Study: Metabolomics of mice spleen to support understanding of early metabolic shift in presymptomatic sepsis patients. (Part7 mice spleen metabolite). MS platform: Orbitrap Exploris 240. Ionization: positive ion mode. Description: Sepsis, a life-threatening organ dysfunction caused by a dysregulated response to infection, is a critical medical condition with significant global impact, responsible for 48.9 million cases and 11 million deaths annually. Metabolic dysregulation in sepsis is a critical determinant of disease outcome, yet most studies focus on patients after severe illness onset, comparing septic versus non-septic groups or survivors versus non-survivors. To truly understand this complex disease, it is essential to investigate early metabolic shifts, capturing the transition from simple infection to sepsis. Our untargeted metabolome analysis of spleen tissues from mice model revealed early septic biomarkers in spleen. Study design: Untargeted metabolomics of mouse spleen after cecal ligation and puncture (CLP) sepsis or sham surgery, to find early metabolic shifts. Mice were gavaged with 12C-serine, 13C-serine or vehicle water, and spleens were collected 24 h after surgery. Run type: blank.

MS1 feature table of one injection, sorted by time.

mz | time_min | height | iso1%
527.403 | 10.32 | 1.9e5 | -
285.298 | 10.32 | 9.2e4 | -
548.452 | 10.32 | 7.0e4 | -
446.802 | 10.32 | 6.1e4 | -
318.264 | 10.33 | 1.0e5 | -
345.257 | 10.33 | 8.5e4 | -
399.272 | 10.33 | 8.1e4 | -
111.080 | 10.33 | 7.4e4 | -
106.086 | 10.33 | 6.6e4 | -
369.384 | 10.33 | 6.4e4 | -
343.296 | 10.33 | 6.1e4 | -
168.102 | 10.34 | 7.5e4 | -
127.075 | 10.34 | 6.8e4 | -
225.185 | 10.34 | 6.6e4 | -
331.889 | 10.34 | 5.4e4 | -
193.122 | 10.35 | 9.5e4 | -
98.079 | 10.35 | 7.5e4 | -
197.117 | 10.35 | 6.2e4 | -
293.247 | 10.37 | 5.8e4 | -
495.224 | 10.38 | 8.0e4 | -
579.362 | 10.38 | 7.5e4 | -
139.075 | 10.38 | 7.1e4 | -
97.101 | 10.39 | 8.8e4 | -
256.300 | 10.39 | 6.4e4 | -
321.240 | 10.40 | 8.8e4 | -
505.891 | 10.40 | 8.5e4 | -
337.272 | 10.40 | 7.4e4 | -
150.112 | 10.40 | 6.3e4 | -
190.988 | 10.40 | 6.3e4 | -
335.279 | 10.40 | 5.1e4 | -
265.253 | 10.41 | 9.8e4 | -
237.221 | 10.41 | 8.5e4 | -
402.358 | 10.41 | 8.3e4 | -
253.180 | 10.41 | 7.6e4 | -
278.247 | 10.41 | 7.1e4 | -
601.374 | 10.41 | 7.0e4 | -
89.964 | 10.41 | 6.5e4 | -
269.137 | 10.41 | 5.5e4 | -
463.343 | 10.43 | 1.2e5 | -
481.817 | 10.43 | 7.3e4 | -
